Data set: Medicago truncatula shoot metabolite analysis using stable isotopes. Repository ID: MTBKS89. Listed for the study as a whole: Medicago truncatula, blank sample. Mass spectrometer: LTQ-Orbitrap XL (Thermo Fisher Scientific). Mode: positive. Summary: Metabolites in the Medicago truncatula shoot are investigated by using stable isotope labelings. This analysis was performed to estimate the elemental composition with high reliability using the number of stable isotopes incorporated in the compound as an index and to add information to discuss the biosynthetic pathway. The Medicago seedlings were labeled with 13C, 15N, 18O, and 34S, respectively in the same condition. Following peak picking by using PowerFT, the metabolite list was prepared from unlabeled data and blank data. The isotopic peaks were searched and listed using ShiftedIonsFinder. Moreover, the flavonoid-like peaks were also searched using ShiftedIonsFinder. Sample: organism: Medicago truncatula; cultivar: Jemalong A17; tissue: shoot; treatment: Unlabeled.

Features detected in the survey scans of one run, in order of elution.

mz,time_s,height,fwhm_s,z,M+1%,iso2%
854.617,338,1.5e5,7,-,-,-
821.623,338,1.5e5,7,1,65,-
605.864,338,1.4e5,10,-,-,-
866.601,338,1.4e5,7,-,-,-
782.638,338,1.3e5,10,-,-,-
1018.550,338,1.3e5,10,-,-,-
812.637,338,1.3e5,9,-,-,-
728.675,338,1.2e5,9,-,-,-
820.624,338,1.2e5,7,-,-,-
720.688,338,1.1e5,9,-,-,-
736.662,338,1.1e5,6,-,-,-
682.703,338,1.1e5,12,-,-,-
1166.503,338,1.1e5,9,-,-,-
973.572,338,1.1e5,7,-,-,-
934.588,338,1.1e5,9,-,-,-
950.562,338,1.0e5,10,-,-,-
1116.488,338,9.8e4,7,-,-,-
628.692,339,4.7e5,10,-,-,-
712.653,339,3.6e5,10,-,-,-
796.615,339,3.3e5,9,-,-,-
294.844,339,3.0e5,13,-,-,-
878.579,339,2.6e5,9,-,-,-
546.729,339,2.5e5,10,-,-,-
1030.528,339,2.3e5,9,-,-,-
880.576,339,2.0e5,9,-,-,-
369.953,339,1.9e5,9,-,-,-
962.540,339,1.7e5,7,-,-,-
108.949,339,1.6e5,22,-,-,-
614.716,339,1.6e5,12,-,-,-
737.662,339,1.6e5,7,1,44,-
168.930,339,1.5e5,12,-,-,-
437.941,339,1.4e5,19,-,-,-
353.979,339,1.4e5,23,-,-,-
210.882,339,1.3e5,13,-,-,-
1034.525,339,1.1e5,9,-,-,-
1046.501,339,1.0e5,7,-,-,-
1114.489,339,1.0e5,7,-,-,-
378.806,339,9.8e4,10,-,-,-
710.655,341,5.3e5,10,-,-,-
794.617,341,3.9e5,9,-,-,-
285.992,341,2.7e5,7,-,-,-
462.767,341,1.9e5,12,-,-,-
223.973,341,1.3e5,9,-,-,-
537.877,341,1.1e5,7,-,-,-
964.538,341,1.1e5,7,-,-,-
126.921,341,1.0e5,15,-,-,-
122.927,342,1.5e5,10,-,-,-
110.071,344,1.7e5,9,-,-,-
253.029,345,6.6e5,6,-,-,-
349.008,345,6.4e5,7,-,-,-
577.173,345,1.7e5,12,-,-,-
485.164,347,6.2e5,6,-,-,-
116.071,347,5.8e5,6,-,-,-
130.098,347,5.0e5,7,-,-,-
175.106,347,4.8e5,6,-,-,-
175.129,347,4.1e5,6,-,-,-
458.052,347,1.0e5,12,-,-,-
577.242,347,1.0e5,9,-,-,-
699.231,350,1.7e5,11,-,-,-
200.213,350,1.4e5,14,-,-,-
304.151,350,1.2e5,7,-,-,-
614.227,351,5.7e5,8,2,56,-
548.200,351,4.7e5,8,-,-,-
895.719,351,3.4e5,5,-,-,-
265.107,351,3.3e5,10,-,-,-
680.253,351,2.9e5,8,-,-,-
1027.773,351,2.4e5,5,-,-,-
265.122,351,2.3e5,10,-,-,-
939.403,351,2.1e5,8,3,116,-
551.204,351,1.9e5,5,-,-,-
1026.070,351,1.6e5,6,-,-,-
416.142,351,1.4e5,12,-,-,-
482.172,351,1.4e5,10,-,-,-
896.053,351,1.3e5,6,-,-,-
577.390,351,1.2e5,17,-,-,-
320.120,351,1.0e5,12,-,-,-
133.047,353,6.5e5,8,-,-,-
1058.105,353,6.3e5,6,3,123,-
266.112,353,6.1e5,11,-,-,-
133.040,353,5.7e5,8,-,-,-
1145.807,353,5.1e5,6,-,-,-
1233.843,353,3.7e5,6,-,-,-
1002.059,353,3.6e5,10,-,-,-
1190.159,353,3.6e5,6,3,138,-
1189.824,353,3.6e5,6,-,-,-
958.042,353,3.5e5,8,-,-,-
1123.463,353,3.4e5,6,2,200,-
1189.991,353,3.3e5,6,2,149,-
944.361,353,2.9e5,8,-,-,-
1234.176,353,2.8e5,6,-,-,-
812.306,353,2.6e5,8,-,-,-
926.888,353,2.6e5,8,-,-,-
850.332,353,2.3e5,10,-,-,-
746.281,353,2.2e5,6,-,-,-
894.017,353,2.1e5,8,-,-,-
781.970,353,1.9e5,8,-,-,-
806.315,353,1.9e5,8,-,-,-
1134.781,353,1.9e5,8,-,-,-
188.633,353,1.8e5,18,-,-,-
188.622,353,1.7e5,20,-,-,-
577.185,353,1.7e5,11,-,-,-
188.614,353,1.6e5,20,-,-,-
577.080,353,1.6e5,12,3,110,-
188.648,353,1.3e5,21,-,-,-
577.103,353,1.2e5,21,-,-,-
188.652,353,1.1e5,20,-,-,-
133.045,354,6.5e5,8,-,-,-
178.119,354,6.1e5,11,-,-,-
133.077,354,5.9e5,10,-,-,-
825.988,354,5.7e5,8,-,-,-
1101.455,354,5.7e5,6,3,163,-
133.044,354,5.5e5,10,-,-,-
1090.700,354,5.4e5,6,-,-,-
133.081,354,5.2e5,10,3,18,-
1123.713,354,4.8e5,6,-,-,-
1146.140,354,4.2e5,6,-,-,-
1156.727,354,4.2e5,6,-,-,-
1090.951,354,4.0e5,6,-,-,-
1146.473,354,3.5e5,6,-,-,-
1278.195,354,3.4e5,6,-,-,-
200.217,354,2.8e5,18,-,-,-
1322.211,354,2.7e5,6,-,-,-
577.427,354,2.2e5,8,-,-,-
1234.513,354,2.2e5,6,-,-,-
188.625,354,2.1e5,18,-,-,-
188.629,354,1.9e5,18,-,-,-
188.637,354,1.9e5,18,-,-,-
188.617,354,1.9e5,12,-,-,-
123.594,354,1.8e5,8,-,-,-
705.293,354,1.8e5,11,3,128,-
188.641,354,1.8e5,18,-,-,-
548.702,354,1.5e5,6,-,-,-
188.610,354,1.5e5,18,-,-,-
188.645,354,1.4e5,17,-,-,-
188.606,354,1.4e5,20,-,-,-
188.602,354,1.2e5,18,-,-,-
577.343,354,1.2e5,14,-,-,-
132.705,354,1.1e5,10,-,-,-
188.598,354,1.0e5,17,-,-,-
908.345,356,5.2e5,10,2,59,-
842.318,356,4.7e5,10,2,55,-
870.006,356,4.1e5,11,3,103,-
914.024,356,3.9e5,10,1,56,-
1156.977,356,3.8e5,6,-,-,-
265.109,356,3.5e5,9,-,-,-
826.322,356,2.9e5,10,3,79,-
1002.394,356,2.9e5,10,3,107,-
958.376,356,2.7e5,12,-,-,-
1046.078,356,2.4e5,8,3,110,-
914.692,356,2.3e5,8,3,95,-
265.102,356,2.0e5,8,-,-,-
265.125,356,2.0e5,10,-,-,-
1106.926,356,1.6e5,8,-,-,-
1090.096,356,1.5e5,6,3,144,-
800.866,356,1.4e5,20,-,-,-
577.285,356,1.4e5,11,-,-,-
761.963,356,1.2e5,6,-,-,-
577.202,356,1.1e5,18,-,-,-
782.639,356,1.1e5,10,-,-,-
577.272,356,9.7e4,8,-,-,-
150.076,357,6.5e5,8,-,-,-
710.264,357,5.9e5,12,2,55,-
776.291,357,5.2e5,8,2,67,-
974.371,357,3.5e5,11,2,65,-
115.050,357,3.2e5,11,-,-,-
133.048,357,2.6e5,12,-,-,-
512.184,357,2.4e5,8,-,-,-
1040.398,357,2.3e5,11,2,76,-
782.305,357,2.2e5,10,-,-,-
727.786,357,1.7e5,8,-,-,-
959.043,357,1.6e5,10,-,-,-
947.018,357,1.5e5,6,-,-,-
843.322,357,1.3e5,6,-,-,-
729.242,357,1.2e5,15,-,-,-
793.813,357,9.7e4,6,-,-,-
693.226,359,4.5e5,8,-,-,-
363.092,359,3.8e5,9,-,-,-
891.306,359,3.7e5,6,-,-,-
164.092,359,3.4e5,8,-,-,-
583.177,359,2.4e5,9,-,-,-
957.333,359,2.1e5,6,-,-,-
627.701,359,1.8e5,9,2,113,-
277.140,359,1.6e5,6,-,-,-
665.266,359,1.4e5,5,-,-,-
567.170,359,1.4e5,8,-,-,-
759.755,359,1.2e5,6,2,139,-
577.056,359,1.2e5,8,-,-,-
825.782,359,1.0e5,6,-,-,-
435.115,361,4.1e5,16,-,-,-
585.218,361,2.7e5,8,-,-,-
725.176,361,2.6e5,6,-,-,-
593.122,361,2.5e5,8,-,-,-
857.230,361,2.2e5,6,-,-,-
651.246,361,2.1e5,4,-,-,-
634.207,361,1.7e5,6,-,-,-
461.069,361,1.7e5,9,-,-,-
281.117,361,1.6e5,6,-,-,-
536.230,361,1.5e5,6,-,-,-
531.162,361,9.8e4,15,-,-,-
266.160,362,1.8e5,7,-,-,-
